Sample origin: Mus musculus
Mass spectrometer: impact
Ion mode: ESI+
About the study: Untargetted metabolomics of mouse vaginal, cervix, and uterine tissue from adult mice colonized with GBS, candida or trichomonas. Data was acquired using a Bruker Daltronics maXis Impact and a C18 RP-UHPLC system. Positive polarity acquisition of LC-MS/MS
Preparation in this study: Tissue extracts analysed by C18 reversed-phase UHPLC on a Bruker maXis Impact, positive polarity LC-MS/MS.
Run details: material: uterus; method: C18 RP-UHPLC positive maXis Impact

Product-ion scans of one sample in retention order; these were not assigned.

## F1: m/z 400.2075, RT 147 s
110.071 97
129.102 47
173.081 42
178.136 27
223.155 100
251.149 32

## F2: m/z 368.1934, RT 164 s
70.064 5
176.106 7
283.144 12
368.193 100

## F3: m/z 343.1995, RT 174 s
99.041 6
102.090 8
123.116 16
140.144 5
145.049 61
178.124 5
202.107 100
203.109 6
228.122 7
324.216 6

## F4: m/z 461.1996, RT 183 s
123.119 3
129.102 6
255.085 3
256.150 3
257.102 4
459.184 56
461.200 100

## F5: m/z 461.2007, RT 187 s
84.081 1
86.094 1
129.103 2
130.049 1
139.107 2
179.051 1
196.116 1
459.115 1
459.186 29
461.200 100

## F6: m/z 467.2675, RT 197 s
120.081 1
124.073 1
129.103 1
190.125 4
297.160 2
299.141 1
382.213 50
383.216 16
384.219 3
467.267 100

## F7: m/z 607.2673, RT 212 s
120.082 3
129.106 3
185.166 2
431.199 2
605.252 2
607.268 100

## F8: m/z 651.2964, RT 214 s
86.096 2
120.085 3
129.104 3
461.204 4
649.275 20
651.292 100

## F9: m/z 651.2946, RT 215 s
70.065 3
129.104 7
136.077 3
649.275 19
651.295 100

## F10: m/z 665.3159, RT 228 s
129.107 6
226.162 5
268.170 3
333.068 3
434.777 4
622.049 5
663.304 17
665.316 100

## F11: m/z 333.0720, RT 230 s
84.082 6
92.052 5
108.047 6
123.120 6
137.050 12
145.051 12
156.083 13
202.112 14
331.215 7
333.074 100

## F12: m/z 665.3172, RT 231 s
86.100 2
129.105 4
268.177 2
311.089 3
333.074 5
355.054 14
356.065 3
385.061 3
663.301 28
665.319 100

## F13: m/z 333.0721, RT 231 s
92.052 4
93.059 4
145.053 9
156.017 6
156.080 9
202.112 8
212.038 4
230.048 5
312.092 7
333.072 100

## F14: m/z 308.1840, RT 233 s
92.052 22
108.047 39
154.065 11
155.073 7
156.016 40
156.081 100
173.062 10
218.028 7
245.109 10
308.185 15

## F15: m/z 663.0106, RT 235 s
84.046 46
84.082 42
86.098 70
102.056 40
104.054 27
110.072 31
129.104 100
136.077 73
187.146 43
260.110 62

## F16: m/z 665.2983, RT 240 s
120.080 9
129.100 8
622.032 7
663.294 9
663.770 5
665.302 100

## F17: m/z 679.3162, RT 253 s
86.097 3
110.073 3
120.082 6
129.100 6
676.806 4
677.296 5
677.800 3
679.315 100

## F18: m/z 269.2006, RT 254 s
183.090 8
184.096 4
211.122 100
212.126 18
226.148 68
227.150 10

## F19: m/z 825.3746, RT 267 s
84.046 3
86.096 5
120.082 5
129.102 7
155.070 5
159.073 2
199.093 3
226.116 3
823.390 2
825.372 100

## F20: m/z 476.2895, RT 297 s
95.084 3
250.178 100
251.179 12
474.263 5
476.290 95

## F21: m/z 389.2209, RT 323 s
154.943 2
389.220 100

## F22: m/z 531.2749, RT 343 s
91.054 2
107.085 2
111.044 2
119.085 100
120.088 11
129.054 2
133.064 17
135.080 6
263.128 11
264.131 2

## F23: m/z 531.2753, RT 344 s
91.054 2
107.086 2
111.044 2
119.085 100
120.089 10
129.054 2
133.065 14
134.068 2
135.080 6
263.128 9

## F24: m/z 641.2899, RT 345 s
119.085 44
166.040 22
175.044 26
233.075 73
242.081 12
300.113 100
367.150 45
367.651 19
434.188 11
471.169 10

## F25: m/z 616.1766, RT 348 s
184.074 2
437.200 1
540.005 1
555.166 3
557.076 2
557.165 29
558.167 14
559.170 2
614.180 8
616.178 100

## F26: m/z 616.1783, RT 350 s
184.070 1
498.148 1
540.018 1
555.169 3
556.174 1
557.165 28
558.169 8
559.174 3
614.181 9
616.178 100

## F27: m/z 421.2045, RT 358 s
183.067 6
184.073 6
198.091 7
314.129 14
329.152 20
336.149 13
364.143 11
379.158 7
380.163 7
421.203 100

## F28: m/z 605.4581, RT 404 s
93.070 13
95.086 16
105.070 13
119.086 14
131.085 24
145.101 15
184.074 21
187.149 13
303.230 16
605.459 100

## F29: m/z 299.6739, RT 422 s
104.107 40
112.991 30
125.000 21
131.002 26
136.931 25
154.941 34
172.952 21
180.959 22
184.074 100
228.979 25

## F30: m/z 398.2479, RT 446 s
86.098 10
163.015 12
184.075 34
264.270 9
331.217 18
337.206 13
339.223 48
340.225 7
357.230 14
398.248 100

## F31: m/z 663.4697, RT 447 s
125.000 1
146.979 1
184.073 27
185.077 2
341.302 1
479.343 1
663.468 100

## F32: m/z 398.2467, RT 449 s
124.999 5
163.013 7
184.073 15
256.000 5
331.217 9
337.204 5
339.222 13
340.214 5
357.231 6
398.247 100

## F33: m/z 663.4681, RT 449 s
135.082 1
184.073 14
185.077 1
208.000 1
521.396 1
661.350 1
663.469 100

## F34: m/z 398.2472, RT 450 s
86.097 4
125.000 4
163.014 3
184.074 14
313.210 4
331.212 3
339.222 14
340.224 3
357.230 7
398.247 100

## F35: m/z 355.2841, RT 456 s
125.000 7
184.073 35
185.077 6
264.269 11
265.272 8
335.191 4
355.283 100

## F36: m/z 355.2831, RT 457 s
86.100 7
125.000 18
184.073 50
185.077 8
264.269 21
265.275 28
355.283 100

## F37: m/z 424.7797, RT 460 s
125.001 24
163.015 11
184.073 23
311.303 7
331.217 8
341.236 7
343.194 100
344.198 27
361.207 60
362.213 13

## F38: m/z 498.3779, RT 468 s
184.074 40
258.045 25
264.269 50
362.262 82
362.764 30
371.266 100
371.771 39
441.218 92
442.221 36
495.575 30

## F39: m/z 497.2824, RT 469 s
184.073 24
264.273 16
322.349 17
362.763 15
371.265 27
441.216 28
442.220 16
494.571 30
495.574 15
497.282 100

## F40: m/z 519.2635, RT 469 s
184.072 12
251.049 5
264.273 3
307.111 4
363.170 10
364.173 4
380.777 2
478.345 3
519.264 100

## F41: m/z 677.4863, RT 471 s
184.042 2
184.073 38
185.078 2
677.487 100

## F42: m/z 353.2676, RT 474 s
86.097 10
95.088 5
125.001 22
184.073 100
185.076 6
264.269 59
265.272 15

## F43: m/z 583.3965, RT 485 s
184.075 3
264.272 2
580.355 2
583.395 100

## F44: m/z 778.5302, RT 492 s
86.097 4
146.982 35
184.074 100
185.077 5
577.523 13
578.525 4
599.505 21
600.508 6
723.499 26
724.502 7

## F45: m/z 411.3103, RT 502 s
184.073 5
411.310 100

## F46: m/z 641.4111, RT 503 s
184.072 2
638.390 3
639.398 22
641.412 100

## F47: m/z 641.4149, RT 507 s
184.073 7
638.435 4
639.398 28
641.422 100

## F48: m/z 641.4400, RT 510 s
184.071 2
638.496 1
639.313 1
639.398 6
641.438 100

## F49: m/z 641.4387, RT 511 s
175.133 1
184.070 2
447.297 1
639.395 6
641.438 100

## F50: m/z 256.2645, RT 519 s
69.072 4
70.066 11
83.086 4
84.081 17
95.087 4
98.096 12
238.253 25
256.266 100

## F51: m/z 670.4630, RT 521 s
184.074 3
311.266 2
667.422 2
670.459 100

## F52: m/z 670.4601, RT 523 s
117.096 2
184.074 5
186.122 1
283.262 1
311.263 2
331.211 2
670.463 100

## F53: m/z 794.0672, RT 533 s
146.982 14
184.074 100
185.077 10
621.487 6
651.541 16
652.544 8
733.514 3
745.482 5
782.572 8
783.577 4

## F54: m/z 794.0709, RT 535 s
146.982 16
184.074 100
185.077 8
613.487 6
621.492 6
651.538 18
652.544 8
733.515 5
737.478 5
782.575 8

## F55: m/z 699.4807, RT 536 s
117.093 2
125.000 2
184.074 43
311.299 4
337.277 6
339.290 3
364.265 2
389.251 2
505.338 2
699.482 100

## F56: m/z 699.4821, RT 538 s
184.074 59
185.080 3
279.270 3
311.296 5
312.301 3
337.275 9
364.256 3
699.484 100

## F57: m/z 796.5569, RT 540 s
146.982 14
184.074 100
613.485 10
621.490 6
652.542 12
737.478 6
782.572 12
794.546 11
795.048 8
796.553 7

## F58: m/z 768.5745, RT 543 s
86.096 4
146.982 19
184.074 100
185.076 5
627.538 10
628.542 4
707.498 4
709.512 7
710.516 4
766.586 5

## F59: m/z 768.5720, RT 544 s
86.097 3
146.982 15
184.074 100
185.078 5
625.521 3
627.540 12
628.540 5
707.502 4
709.519 8
710.521 4

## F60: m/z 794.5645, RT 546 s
146.983 14
184.074 100
185.076 7
611.471 8
651.540 31
652.545 14
653.549 5
735.463 7
782.575 8
792.592 4

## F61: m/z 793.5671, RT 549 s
86.098 4
146.982 12
184.074 100
185.077 10
611.471 8
651.541 24
652.543 9
653.550 3
735.462 7
782.573 5

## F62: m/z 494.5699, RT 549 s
85.103 3
184.076 5
494.570 100

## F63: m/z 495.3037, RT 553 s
494.570 38
495.165 1
495.304 100
495.572 13

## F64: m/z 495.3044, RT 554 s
184.071 3
242.284 2
495.302 100

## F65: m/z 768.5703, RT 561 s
146.982 17
184.074 100
185.077 7
627.539 18
628.544 7
709.521 7
721.482 4
756.561 4
758.575 4
766.581 5

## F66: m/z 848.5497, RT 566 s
146.982 45
184.074 51
597.486 26
721.484 35
722.484 19
780.557 100
781.557 47
782.571 37
783.576 14
787.494 15

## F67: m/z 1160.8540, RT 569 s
146.982 20
184.074 82
597.488 13
721.485 30
758.577 18
780.558 100
781.561 43
782.573 38
783.575 14
808.591 12

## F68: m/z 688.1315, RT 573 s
86.100 2
125.002 2
184.074 100
185.075 6
685.467 2
688.128 21

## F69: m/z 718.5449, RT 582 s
125.001 3
184.074 100
185.077 6
239.235 3
265.254 4
385.276 3
577.524 59
578.530 25
579.530 6
715.521 3

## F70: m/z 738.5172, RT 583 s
146.982 7
184.074 100
185.077 12
186.078 6
311.262 5
597.491 21
598.496 9
599.508 7
735.580 10
736.826 11

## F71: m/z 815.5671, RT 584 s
146.983 11
184.074 100
185.077 8
755.507 9
756.505 4
759.532 3
812.527 5
812.621 4
813.525 3
815.568 20

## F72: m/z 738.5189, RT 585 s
146.983 8
164.009 10
184.074 100
185.077 13
577.522 7
597.491 22
598.493 8
599.505 8
735.568 7
736.835 9

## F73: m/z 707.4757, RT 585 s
146.983 7
184.074 100
185.077 11
528.484 15
652.473 21
653.462 5
705.482 8
707.480 72

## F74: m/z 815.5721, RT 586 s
146.982 12
184.074 100
185.078 7
755.502 9
756.516 3
759.538 5
812.523 8
812.616 5
813.524 3
815.570 31

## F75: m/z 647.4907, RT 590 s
184.077 6
313.278 8
335.215 7
391.247 5
644.418 5
645.472 30
647.491 100

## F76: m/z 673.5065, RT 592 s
184.074 5
335.217 9
336.221 2
359.218 2
389.243 2
391.247 8
653.686 2
670.475 3
671.491 12
673.506 100

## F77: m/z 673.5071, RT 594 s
184.074 11
333.211 4
335.224 9
389.241 3
391.246 6
447.291 5
671.385 5
671.423 7
671.487 49
673.507 100

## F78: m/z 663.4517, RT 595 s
660.424 5
660.930 6
661.430 8
661.496 7
663.450 100

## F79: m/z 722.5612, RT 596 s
184.074 61
185.077 5
265.253 1
577.523 2
578.529 20
579.528 4
719.509 2
720.489 2
720.574 3
722.560 100

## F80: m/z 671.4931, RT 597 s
283.270 4
333.210 6
359.218 5
389.242 5
671.488 100

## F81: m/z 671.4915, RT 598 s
333.206 9
359.222 7
668.209 4
668.562 4
669.431 4
669.566 4
671.492 100

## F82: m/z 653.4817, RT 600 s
317.212 18
373.239 8
374.241 4
634.115 4
634.423 3
650.432 4
651.449 3
653.481 100

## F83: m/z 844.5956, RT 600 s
86.098 4
146.982 9
184.074 35
661.547 4
663.503 4
665.499 4
783.544 5
787.492 7
789.518 4
844.589 100

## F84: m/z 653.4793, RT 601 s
184.072 3
317.209 25
318.216 4
337.275 5
373.241 8
374.241 3
649.785 4
650.466 4
651.460 5
653.480 100

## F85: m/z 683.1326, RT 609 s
679.490 8
680.494 7
681.502 7
683.131 100

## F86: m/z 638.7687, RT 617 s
283.265 8
638.768 100

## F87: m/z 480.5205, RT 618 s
256.266 4
478.526 5
480.517 100

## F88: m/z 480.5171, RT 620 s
256.269 7
478.533 8
480.518 100

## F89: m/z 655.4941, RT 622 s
317.210 21
318.218 2
319.220 2
339.285 2
373.236 7
374.236 3
653.445 3
653.783 7
655.496 100

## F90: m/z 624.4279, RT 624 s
226.952 3
413.984 3
455.983 4
476.001 3
477.994 3
540.014 11
558.021 3
621.909 2
622.033 100
624.426 36

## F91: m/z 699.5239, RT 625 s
184.076 3
226.952 3
311.296 3
359.220 8
415.246 2
559.404 2
696.796 5
697.138 6
697.469 4
699.522 100

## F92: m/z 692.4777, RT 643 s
216.925 13
226.951 26
294.934 5
311.295 6
692.477 100

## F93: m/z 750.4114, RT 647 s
146.982 6
184.072 7
226.950 4
361.276 7
385.274 10
386.276 4
709.383 100
710.389 53
711.384 49
712.392 19

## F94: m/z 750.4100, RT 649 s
146.983 3
184.077 3
279.264 2
364.265 3
385.274 9
709.384 100
710.390 50
711.385 49
712.386 18
713.385 3

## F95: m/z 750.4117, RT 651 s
146.983 3
184.070 3
385.275 14
386.280 6
709.385 100
710.320 4
710.389 51
711.388 50
712.385 18
747.499 4

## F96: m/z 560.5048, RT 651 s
558.446 3
560.506 100

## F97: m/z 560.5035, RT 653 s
158.963 3
560.505 100

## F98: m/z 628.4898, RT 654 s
90.977 3
226.951 7
560.432 5
560.503 100
561.509 39
562.509 9

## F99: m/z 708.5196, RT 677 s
439.205 12
495.267 70
496.269 13
551.331 97
552.337 31
607.395 100
608.401 47
663.458 89
664.462 42
665.459 10

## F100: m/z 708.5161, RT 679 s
439.206 13
495.268 73
496.271 19
551.332 98
552.338 30
607.395 100
608.398 42
609.398 9
663.457 88
664.459 40
